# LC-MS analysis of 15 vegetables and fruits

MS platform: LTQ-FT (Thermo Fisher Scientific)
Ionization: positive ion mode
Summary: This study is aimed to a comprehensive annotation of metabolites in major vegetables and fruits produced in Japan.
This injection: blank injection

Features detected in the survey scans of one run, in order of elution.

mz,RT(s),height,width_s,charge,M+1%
649.835,4676,6.6e3,69,-,-
441.893,4676,3.8e3,18,-,-
502.151,4676,3.5e3,18,-,-
601.321,4676,3.5e3,22,-,-
641.314,4679,4.9e3,22,1,33
690.438,4679,4.7e3,24,-,-
613.726,4681,5.9e3,18,-,-
526.051,4681,5.2e3,42,-,-
649.825,4681,4.8e3,22,-,-
328.275,4681,4.4e3,42,-,-
323.240,4681,3.7e3,20,-,-
736.464,4681,3.4e3,9,-,-
390.303,4683,4.9e3,15,-,-
357.245,4683,4.0e3,27,-,-
650.374,4683,3.2e3,20,-,-
690.445,4685,6.9e3,71,-,-
613.734,4685,6.5e3,49,-,-
345.282,4685,5.7e3,22,1,31
480.323,4685,4.8e3,24,-,-
325.256,4688,4.2e3,24,-,-
526.030,4688,3.1e3,15,-,-
364.269,4692,6.0e3,106,1,22
373.240,4692,3.6e3,15,-,-
1104.662,4694,3.5e3,15,-,-
502.145,4699,3.3e3,40,-,-
383.259,4701,4.3e3,69,-,-
355.230,4703,4.1e3,51,-,-
249.206,4705,5.7e3,202,-,-
441.871,4705,3.3e3,13,-,-
581.407,4708,6.8e3,24,-,-
526.036,4708,6.3e3,16,-,-
552.337,4708,5.0e3,20,-,-
736.444,4708,4.5e3,11,-,-
1380.785,4708,3.8e3,20,-,-
480.315,4710,4.8e3,22,-,-
198.185,4710,3.2e3,27,-,-
328.274,4712,5.5e3,13,-,-
390.303,4712,4.9e3,24,-,-
441.899,4712,3.4e3,44,-,-
284.331,4712,3.2e3,11,-,-
325.256,4714,5.1e3,24,-,-
526.070,4716,5.8e3,15,-,-
581.449,4716,3.2e3,18,-,-
552.359,4719,6.6e3,20,-,-
342.254,4719,5.9e3,104,-,-
502.146,4719,4.0e3,33,-,-
409.154,4719,3.7e3,22,-,-
441.889,4719,3.2e3,55,-,-
526.056,4721,6.9e3,64,-,-
480.309,4721,5.4e3,27,-,-
355.230,4721,4.1e3,22,-,-
526.058,4725,6.1e3,9,-,-
736.473,4725,4.4e3,84,-,-
391.284,4727,7.5e3,24,-,-
345.282,4730,6.7e3,40,-,-
325.256,4730,4.4e3,18,-,-
613.709,4732,7.0e3,11,-,-
526.040,4732,6.8e3,11,-,-
552.338,4732,6.3e3,11,-,-
649.806,4732,6.0e3,11,-,-
690.419,4732,5.7e3,9,-,-
480.297,4732,5.3e3,11,-,-
355.230,4732,4.0e3,40,-,-
441.874,4732,3.9e3,13,-,-
380.929,4732,3.2e3,18,-,-
581.405,4734,6.2e3,16,-,-
613.702,4734,5.7e3,16,-,-
526.036,4734,5.7e3,13,-,-
254.089,4734,5.4e3,129,-,-
480.292,4734,4.3e3,9,-,-
329.287,4734,3.2e3,40,-,-
390.303,4736,5.8e3,24,1,31
526.029,4736,4.3e3,18,-,-
552.332,4736,4.2e3,13,-,-
649.795,4736,4.1e3,11,-,-
480.310,4739,4.6e3,9,-,-
502.141,4739,3.4e3,9,-,-
736.482,4743,4.1e3,11,-,-
613.720,4747,6.7e3,18,-,-
581.420,4747,6.4e3,9,-,-
649.821,4747,5.3e3,15,-,-
690.432,4747,4.9e3,9,-,-
552.349,4747,4.8e3,13,-,-
383.259,4747,3.8e3,18,-,-
1104.671,4747,3.4e3,18,-,-
502.138,4747,3.3e3,38,-,-
789.070,4747,3.2e3,89,-,-
345.282,4749,6.1e3,33,1,25
325.255,4749,4.7e3,18,-,-
1380.820,4749,3.9e3,18,-,-
297.242,4749,3.8e3,26,-,-
329.287,4749,3.4e3,15,-,-
613.736,4752,7.0e3,18,-,-
581.434,4752,6.8e3,11,-,-
512.273,4752,6.2e3,254,1,35
690.451,4752,5.8e3,24,-,-
328.275,4752,5.7e3,46,-,-
552.365,4752,5.4e3,24,-,-
409.163,4752,3.4e3,31,-,-
789.081,4754,3.2e3,20,-,-
581.424,4756,7.0e3,13,-,-
690.435,4756,5.0e3,9,-,-
383.259,4756,4.2e3,13,-,-
311.222,4756,3.7e3,31,-,-
325.256,4758,5.5e3,13,-,-
373.240,4758,4.0e3,29,-,-
581.445,4761,7.5e3,20,-,-
613.747,4761,7.0e3,18,-,-
552.374,4761,5.7e3,20,-,-
736.491,4761,4.3e3,18,-,-
391.284,4763,6.8e3,31,-,-
526.071,4763,6.8e3,22,-,-
480.327,4763,5.2e3,22,-,-
441.899,4763,3.2e3,16,-,-
342.254,4765,6.0e3,64,-,-
480.333,4765,5.0e3,15,-,-
441.907,4765,3.2e3,18,-,-
409.174,4765,3.1e3,15,-,-
357.245,4765,3.1e3,24,-,-
613.753,4767,7.0e3,29,-,-
649.851,4767,6.7e3,16,-,-
690.471,4767,6.5e3,15,-,-
552.380,4767,5.7e3,33,-,-
502.165,4767,3.4e3,11,-,-
789.102,4767,3.2e3,18,-,-
391.284,4770,6.5e3,26,1,36
311.221,4774,3.3e3,24,-,-
736.475,4776,4.9e3,60,-,-
383.258,4776,3.9e3,13,-,-
581.431,4778,6.7e3,11,-,-
613.732,4778,6.1e3,13,-,-
526.057,4778,5.5e3,9,-,-
344.269,4778,4.6e3,49,-,-
613.716,4780,6.6e3,24,-,-
345.282,4780,6.0e3,11,-,-
409.157,4780,3.7e3,18,-,-
649.853,4783,5.4e3,15,-,-
323.240,4783,3.7e3,27,-,-
325.255,4783,3.6e3,13,-,-
441.904,4783,3.3e3,11,-,-
344.269,4785,5.3e3,13,-,-
690.443,4787,7.6e3,11,-,-
329.287,4787,3.4e3,15,-,-
789.071,4787,3.3e3,26,-,-
690.458,4789,4.5e3,13,-,-
613.732,4792,7.8e3,38,-,-
649.831,4792,6.7e3,17,-,-
325.255,4792,5.3e3,25,-,-
552.370,4794,5.1e3,13,-,-
380.949,4794,3.1e3,34,-,-
581.420,4796,8.0e3,11,-,-
383.259,4796,5.3e3,36,-,-
441.882,4796,3.7e3,23,-,-
311.221,4796,3.7e3,20,-,-
323.240,4796,3.3e3,18,-,-
649.819,4798,6.5e3,20,-,-
690.431,4798,6.5e3,14,-,-
480.307,4798,5.8e3,14,-,-
391.284,4798,5.7e3,11,-,-
736.458,4798,4.4e3,16,-,-
526.036,4798,3.4e3,11,-,-
581.406,4798,3.4e3,13,-,-
526.055,4800,6.0e3,11,-,-
390.303,4800,5.0e3,11,1,29
287.047,4800,4.5e3,23,-,-
613.720,4802,7.8e3,11,-,-
314.342,4802,6.2e3,12,-,-
364.269,4805,4.8e3,9,-,-
345.282,4810,6.5e3,40,1,30
328.275,4810,4.9e3,13,-,-
342.254,4812,6.8e3,31,-,-
502.147,4812,4.4e3,51,-,-
441.891,4812,3.8e3,49,-,-
581.421,4814,3.7e3,31,-,-
613.751,4816,7.3e3,23,-,-
390.303,4816,4.7e3,16,1,30
297.242,4816,3.6e3,67,-,-
441.905,4816,3.6e3,18,-,-
409.172,4816,3.1e3,20,-,-
1380.849,4819,4.6e3,25,-,-
364.269,4819,4.6e3,18,-,-
357.245,4819,3.5e3,31,-,-
328.274,4821,5.7e3,20,-,-
198.185,4821,3.7e3,96,-,-
581.444,4823,6.9e3,18,-,-
526.071,4823,6.7e3,9,-,-
690.465,4823,6.1e3,29,-,-
480.328,4823,4.4e3,7,-,-
1104.707,4823,4.4e3,38,-,-
649.865,4825,5.9e3,22,-,-
342.254,4830,6.3e3,18,-,-
345.282,4830,6.3e3,13,1,30
649.823,4830,6.3e3,9,-,-
690.438,4830,6.2e3,13,-,-
736.468,4830,4.6e3,13,-,-
364.269,4830,4.2e3,16,1,33
297.242,4832,3.9e3,33,-,-
323.240,4832,3.1e3,18,-,-
391.284,4834,7.5e3,118,-,-
328.275,4834,6.4e3,24,-,-
613.763,4836,5.7e3,27,-,-
581.459,4836,5.7e3,20,-,-
581.453,4839,6.8e3,13,-,-
526.079,4839,6.5e3,13,-,-
345.282,4839,6.3e3,9,1,30
552.383,4839,5.5e3,9,-,-
1104.733,4839,3.6e3,16,-,-
639.556,4841,3.4e3,67,-,-
373.240,4841,3.3e3,35,-,-
526.065,4845,6.0e3,27,-,-
480.323,4845,4.5e3,54,-,-
408.277,4847,3.5e3,49,-,-
383.259,4847,3.2e3,15,-,-
390.303,4850,6.8e3,84,-,-
649.843,4850,6.7e3,42,-,-
552.369,4850,6.4e3,18,-,-
357.245,4852,3.4e3,38,-,-
613.717,4854,5.5e3,15,-,-
364.269,4854,4.6e3,44,-,-
581.441,4856,7.9e3,47,-,-
613.742,4856,7.8e3,42,-,-
526.069,4856,7.3e3,13,-,-
502.158,4856,4.0e3,42,-,-
409.165,4856,3.7e3,38,-,-
254.089,4858,4.4e3,42,-,-
297.242,4858,3.7e3,9,-,-
526.056,4861,6.8e3,18,-,-
552.359,4861,6.0e3,44,-,-
480.313,4861,5.4e3,24,-,-
690.438,4861,5.1e3,31,-,-
328.274,4861,5.1e3,9,-,-
326.378,4861,4.9e3,13,1,25
471.246,4861,4.2e3,27,-,-
344.269,4861,3.6e3,16,-,-
849.767,4861,3.3e3,78,-,-
345.282,4863,6.5e3,11,-,-
581.416,4863,6.4e3,13,-,-
526.045,4863,5.8e3,20,-,-
552.346,4863,4.7e3,9,-,-
736.471,4865,4.1e3,71,-,-
325.255,4865,3.7e3,13,-,-
329.287,4865,3.3e3,20,-,-
342.254,4867,6.5e3,18,-,-
441.897,4867,3.9e3,29,-,-
297.242,4867,3.3e3,16,-,-
373.240,4870,3.2e3,22,-,-
581.421,4876,6.0e3,27,-,-
325.255,4876,4.1e3,13,-,-
329.287,4876,3.8e3,27,-,-
1104.656,4876,3.2e3,13,-,-
342.254,4878,6.3e3,20,-,-
666.603,4878,5.3e3,145,-,-
357.245,4878,4.0e3,27,-,-
345.282,4881,7.2e3,24,1,30
613.748,4881,5.8e3,11,-,-
526.070,4881,5.3e3,13,-,-
552.368,4881,5.0e3,24,-,-
323.240,4885,4.3e3,42,-,-
198.185,4885,3.7e3,53,-,-
471.246,4885,3.3e3,22,-,-
581.430,4887,7.5e3,62,-,-
613.730,4887,7.3e3,31,-,-
1380.837,4887,4.5e3,53,-,-
325.255,4887,3.8e3,20,-,-
1104.686,4887,3.7e3,49,-,-
441.891,4887,3.7e3,20,-,-
789.075,4887,3.2e3,45,-,-
409.159,4890,3.3e3,22,-,-
297.242,4892,3.6e3,27,-,-
581.453,4894,4.3e3,16,-,-
649.855,4894,3.6e3,13,-,-
613.753,4896,4.2e3,16,-,-
328.275,4899,6.5e3,40,-,-
526.075,4899,4.3e3,11,-,-
552.380,4899,4.1e3,20,-,-
649.822,4903,6.2e3,27,-,-
249.206,4903,6.0e3,71,-,-
357.245,4903,3.3e3,24,-,-
329.287,4905,4.5e3,13,-,-
736.462,4907,4.1e3,31,-,-
364.269,4907,3.2e3,51,-,-
297.242,4907,3.1e3,11,-,-
390.303,4910,6.4e3,9,-,-
649.812,4910,5.7e3,27,-,-
552.342,4910,5.4e3,16,-,-
502.133,4910,3.2e3,33,-,-
526.065,4912,3.6e3,24,-,-
325.256,4912,3.3e3,13,-,-
581.425,4914,7.2e3,31,-,-
342.254,4914,6.4e3,22,-,-
480.307,4914,5.2e3,22,-,-
1380.821,4914,4.3e3,22,-,-
346.259,4914,3.4e3,33,-,-
354.318,4914,3.3e3,53,-,-
441.887,4914,3.2e3,18,-,-
690.436,4916,5.8e3,27,-,-
323.240,4916,4.9e3,22,-,-
526.058,4916,4.3e3,18,-,-
297.242,4916,3.8e3,15,-,-
357.245,4916,3.8e3,27,-,-
380.936,4916,3.4e3,40,-,-
373.240,4919,3.4e3,29,-,-
328.274,4921,7.0e3,13,-,-
613.723,4921,7.0e3,31,-,-
552.352,4921,6.3e3,29,-,-
1104.673,4921,3.6e3,29,-,-
409.153,4921,3.4e3,29,-,-
526.071,4925,7.5e3,9,-,-
342.254,4925,7.3e3,33,1,15
613.748,4925,7.2e3,27,-,-
581.448,4925,7.2e3,29,-,-
649.849,4925,6.6e3,27,-,-
552.373,4925,5.9e3,18,-,-
480.332,4925,4.7e3,13,-,-
736.501,4930,4.6e3,24,-,-
325.255,4930,3.2e3,24,-,-
480.328,4932,4.7e3,31,-,-
471.246,4932,3.7e3,80,-,-
644.591,4932,3.6e3,44,-,-
328.275,4934,6.0e3,11,-,-
613.770,4934,4.7e3,20,-,-
581.467,4934,4.3e3,27,-,-
409.180,4934,3.3e3,15,-,-
526.082,4936,6.7e3,22,-,-
346.258,4938,3.2e3,46,-,-
345.282,4941,7.1e3,22,-,-
329.287,4941,3.7e3,55,-,-
409.176,4941,3.6e3,20,-,-
441.909,4941,3.4e3,15,-,-
357.245,4943,3.2e3,33,-,-
581.437,4947,7.4e3,29,-,-
552.365,4947,6.2e3,13,-,-
690.450,4947,5.6e3,20,-,-
441.897,4947,3.6e3,13,-,-
325.256,4947,3.4e3,22,-,-
552.346,4950,4.1e3,13,-,-
373.240,4950,3.7e3,13,-,-
364.269,4950,3.4e3,42,-,-
311.222,4950,3.2e3,51,-,-
391.284,4954,7.7e3,64,-,-
390.303,4954,6.4e3,51,-,-
649.833,4954,6.0e3,20,-,-
254.089,4954,3.2e3,22,-,-
789.069,4956,3.4e3,33,-,-
581.422,4958,7.8e3,22,-,-
613.724,4958,7.8e3,22,-,-
526.052,4958,7.4e3,55,-,-
552.353,4958,6.4e3,78,-,-
480.310,4958,5.6e3,31,-,-
441.885,4958,4.1e3,46,-,-
380.937,4958,3.8e3,18,-,-
409.155,4958,3.8e3,22,-,-
1104.673,4958,3.7e3,15,-,-
198.185,4958,3.3e3,80,-,-
328.275,4960,7.6e3,51,-,-
613.711,4960,6.3e3,11,-,-
690.423,4960,4.9e3,13,-,-
342.254,4965,7.0e3,29,1,17
480.330,4965,3.2e3,16,-,-
526.058,4967,7.6e3,20,-,-
552.361,4967,6.2e3,20,-,-
480.315,4967,5.4e3,20,-,-
502.145,4967,3.7e3,29,-,-
441.891,4967,3.7e3,20,-,-
390.303,4969,7.1e3,24,-,-
736.488,4969,3.5e3,16,-,-
311.221,4972,3.7e3,9,-,-
325.256,4978,4.4e3,78,-,-
526.044,4981,6.5e3,18,-,-
649.819,4981,6.3e3,44,-,-
552.345,4981,5.9e3,13,-,-
690.432,4981,5.8e3,56,-,-
502.133,4981,3.4e3,18,-,-
409.148,4981,3.3e3,18,-,-
581.415,4983,6.8e3,22,-,-
613.711,4983,5.7e3,20,-,-
345.282,4985,8.3e3,44,1,21
297.242,4985,3.7e3,66,-,-
342.254,4987,8.1e3,13,-,-
690.408,4987,4.5e3,13,-,-
581.399,4987,4.3e3,13,-,-
526.028,4987,3.9e3,15,-,-
736.437,4987,3.7e3,15,-,-
329.287,4989,3.6e3,22,-,-
480.322,4989,3.5e3,11,-,-
391.284,4992,6.6e3,56,-,-
254.089,4992,3.8e3,71,-,-
502.140,4994,4.0e3,51,-,-
667.606,4994,3.4e3,131,-,-
408.277,4994,3.2e3,20,-,-
644.591,4994,3.2e3,56,-,-
789.061,4996,3.2e3,53,-,-
736.467,4998,4.3e3,29,-,-
329.287,4998,4.0e3,27,-,-
323.240,5000,5.8e3,18,-,-
581.409,5003,6.8e3,20,-,-
613.710,5003,6.3e3,18,-,-
526.037,5003,6.1e3,29,-,-
552.339,5003,5.8e3,31,-,-
690.420,5003,5.2e3,24,-,-
